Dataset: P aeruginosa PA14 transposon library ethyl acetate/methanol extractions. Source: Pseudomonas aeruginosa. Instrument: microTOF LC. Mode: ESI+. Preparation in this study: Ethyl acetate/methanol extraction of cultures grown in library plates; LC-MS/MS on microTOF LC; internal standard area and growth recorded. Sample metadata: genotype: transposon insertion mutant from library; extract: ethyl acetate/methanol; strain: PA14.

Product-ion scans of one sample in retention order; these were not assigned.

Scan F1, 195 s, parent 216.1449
-----
[214.119]=20
[186.130]=6
[184.073]=24
[182.065]=12
[180.983]=8
[172.081]=14
[160.074]=22
[159.068]=100
[158.062]=6
[130.067]=8
[117.058]=6
-----

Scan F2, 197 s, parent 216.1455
-----
[172.078]=13
[160.072]=8
[159.070]=100
[158.061]=7
[130.068]=6
[120.049]=5
-----

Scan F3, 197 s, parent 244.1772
-----
[242.150]=30
[222.054]=8
[216.804]=8
[199.051]=8
[190.125]=9
[186.094]=7
[185.079]=6
[184.085]=8
[176.069]=11
[173.086]=14
[172.078]=35
[168.010]=8
[160.074]=8
[159.072]=100
[139.058]=10
-----

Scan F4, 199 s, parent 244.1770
-----
[242.155]=10
[186.095]=9
[185.085]=9
[184.079]=14
[173.085]=15
[172.079]=38
[168.071]=12
[166.074]=7
[160.075]=27
[159.071]=100
[158.053]=10
[148.045]=8
[145.059]=8
[123.084]=9
-----

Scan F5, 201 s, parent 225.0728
-----
[210.099]=12
[209.121]=9
[208.061]=8
[207.057]=35
[197.074]=5
[184.066]=6
[183.067]=5
[181.067]=6
[180.064]=18
[179.062]=100
[178.062]=8
[171.066]=5
[170.065]=6
[168.085]=5
[153.045]=7
[152.046]=9
[120.951]=6
[99.096]=7
-----

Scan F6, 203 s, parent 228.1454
-----
[228.142]=24
[212.109]=6
[199.100]=6
[198.094]=8
[186.093]=6
[185.091]=5
[184.076]=10
[180.064]=6
[172.078]=11
[160.073]=19
[159.070]=100
[158.063]=7
[130.068]=9
-----

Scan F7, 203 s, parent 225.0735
-----
[208.060]=5
[207.058]=52
[198.089]=6
[197.075]=7
[194.082]=4
[184.077]=6
[180.062]=17
[179.064]=100
[178.037]=7
[171.064]=7
[170.099]=6
[159.072]=24
[152.055]=13
-----

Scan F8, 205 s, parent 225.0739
-----
[208.061]=8
[207.057]=29
[197.071]=11
[180.063]=19
[179.062]=100
[171.059]=6
[153.049]=4
[152.049]=6
-----

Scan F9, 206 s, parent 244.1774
-----
[242.154]=11
[198.089]=6
[186.091]=8
[185.084]=7
[184.076]=15
[174.087]=5
[173.087]=13
[172.079]=37
[168.083]=22
[160.076]=12
[159.069]=100
[158.066]=7
[154.061]=7
[145.051]=6
[130.080]=9
[120.048]=8
-----

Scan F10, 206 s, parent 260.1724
-----
[258.179]=46
[218.939]=25
[214.122]=35
[199.087]=26
[191.022]=18
[188.073]=46
[186.098]=36
[176.060]=17
[175.065]=100
[162.051]=39
[160.067]=21
[158.058]=21
[146.061]=27
-----

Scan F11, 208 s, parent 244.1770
-----
[242.154]=26
[228.115]=5
[200.113]=5
[199.092]=8
[186.101]=6
[185.079]=11
[184.078]=20
[175.060]=4
[174.061]=5
[173.077]=19
[172.081]=31
[160.073]=21
[159.938]=4
[159.069]=100
[146.051]=4
[145.059]=5
[144.078]=5
-----

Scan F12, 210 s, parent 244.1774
-----
[242.160]=9
[212.118]=5
[199.105]=6
[198.095]=6
[197.086]=7
[196.076]=7
[188.108]=5
[186.091]=9
[185.085]=22
[184.074]=21
[180.066]=7
[174.087]=6
[172.079]=49
[168.079]=8
[159.070]=100
[158.056]=16
[145.062]=6
[103.049]=6
-----

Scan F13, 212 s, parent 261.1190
-----
[200.104]=11
[197.113]=7
[188.077]=12
[186.091]=12
[176.068]=20
[175.064]=100
[172.082]=6
[167.077]=7
[162.061]=7
[161.078]=7
[159.069]=17
[158.066]=7
[147.070]=18
[146.062]=6
[143.085]=10
[133.055]=8
[118.073]=6
[104.055]=9
-----

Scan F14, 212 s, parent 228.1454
-----
[188.117]=6
[186.094]=35
[185.084]=57
[184.077]=100
[183.190]=6
[180.066]=13
[179.067]=4
[173.079]=9
[172.072]=15
[170.048]=6
[168.078]=11
[167.077]=4
[159.070]=28
[158.061]=5
[155.075]=7
[151.995]=5
[145.051]=5
[120.041]=6
-----

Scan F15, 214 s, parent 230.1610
-----
[228.138]=7
[185.089]=5
[184.077]=20
[181.077]=5
[173.089]=6
[172.076]=18
[168.079]=9
[160.079]=5
[159.069]=100
[145.912]=4
[130.058]=5
[101.066]=5
-----

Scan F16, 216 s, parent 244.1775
-----
[242.154]=13
[185.084]=10
[184.076]=17
[173.084]=7
[172.079]=31
[160.073]=10
[159.070]=100
-----

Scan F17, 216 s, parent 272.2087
-----
[270.187]=94
[214.119]=7
[201.088]=9
[198.099]=16
[186.083]=14
[185.082]=43
[184.078]=41
[183.072]=11
[178.054]=16
[173.085]=24
[172.074]=20
[168.083]=20
[167.994]=8
[160.075]=25
[159.072]=100
[158.066]=8
[154.853]=8
[95.083]=7
-----

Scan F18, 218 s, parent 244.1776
-----
[242.152]=12
[185.081]=10
[184.078]=18
[173.078]=7
[172.079]=30
[160.073]=9
[159.070]=100
-----

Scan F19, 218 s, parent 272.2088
-----
[270.187]=100
[235.119]=13
[199.105]=9
[198.090]=21
[186.095]=17
[185.081]=55
[184.076]=91
[181.094]=6
[173.088]=10
[172.077]=73
[171.089]=8
[170.057]=10
[169.111]=9
[168.085]=19
[160.067]=20
[159.072]=88
[146.097]=8
[131.078]=11
-----

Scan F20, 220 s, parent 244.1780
-----
[242.155]=11
[185.083]=8
[184.078]=14
[173.088]=4
[172.078]=37
[160.073]=10
[159.071]=100
-----

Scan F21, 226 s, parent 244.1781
-----
[242.159]=7
[184.078]=8
[173.086]=5
[172.079]=29
[160.075]=10
[159.070]=100
-----

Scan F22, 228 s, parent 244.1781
-----
[242.155]=10
[185.084]=7
[184.079]=13
[173.084]=11
[172.078]=29
[160.072]=11
[159.070]=100
-----

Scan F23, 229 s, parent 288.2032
-----
[286.182]=16
[271.190]=30
[270.189]=100
[198.101]=7
[184.077]=9
[175.068]=4
[173.082]=8
[172.079]=19
[160.076]=5
[159.068]=49
[158.058]=4
[145.051]=5
-----

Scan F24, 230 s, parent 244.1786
-----
[242.158]=20
[185.082]=6
[184.077]=12
[173.084]=8
[172.078]=24
[160.074]=10
[159.070]=100
-----

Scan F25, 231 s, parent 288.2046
-----
[288.204]=11
[286.183]=8
[271.188]=30
[270.185]=100
[247.133]=5
[211.097]=7
[198.092]=17
[189.097]=5
[186.092]=10
[185.080]=9
[184.075]=19
[175.067]=9
[174.087]=8
[173.090]=5
[172.078]=16
[160.077]=17
[159.070]=50
[158.060]=7
-----

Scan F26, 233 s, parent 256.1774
-----
[254.157]=7
[237.107]=7
[200.113]=17
[198.093]=32
[185.074]=7
[184.079]=38
[183.072]=13
[175.064]=7
[174.053]=9
[173.085]=10
[172.077]=50
[168.076]=10
[160.069]=28
[159.069]=100
[158.062]=8
[146.058]=8
[145.053]=10
[130.068]=6
-----

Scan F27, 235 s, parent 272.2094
-----
[270.188]=85
[243.172]=4
[199.095]=6
[198.093]=4
[186.091]=22
[185.086]=41
[184.078]=67
[173.084]=15
[172.078]=50
[168.083]=15
[160.073]=11
[159.071]=100
-----

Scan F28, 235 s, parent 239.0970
-----
[225.141]=4
[198.092]=17
[186.090]=7
[185.089]=33
[184.078]=100
[172.073]=9
[168.084]=6
[167.070]=6
[165.988]=9
[160.076]=4
[159.166]=5
[159.070]=24
[105.032]=5
-----

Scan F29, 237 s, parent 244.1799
-----
[173.083]=7
[172.079]=29
[160.075]=14
[159.071]=100
[130.068]=5
-----

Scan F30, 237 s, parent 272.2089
-----
[270.187]=100
[221.123]=4
[202.096]=4
[198.087]=12
[186.089]=15
[185.085]=55
[184.077]=45
[174.089]=5
[173.084]=9
[172.079]=30
[160.074]=22
[159.071]=66
[155.083]=4
[130.068]=6
-----
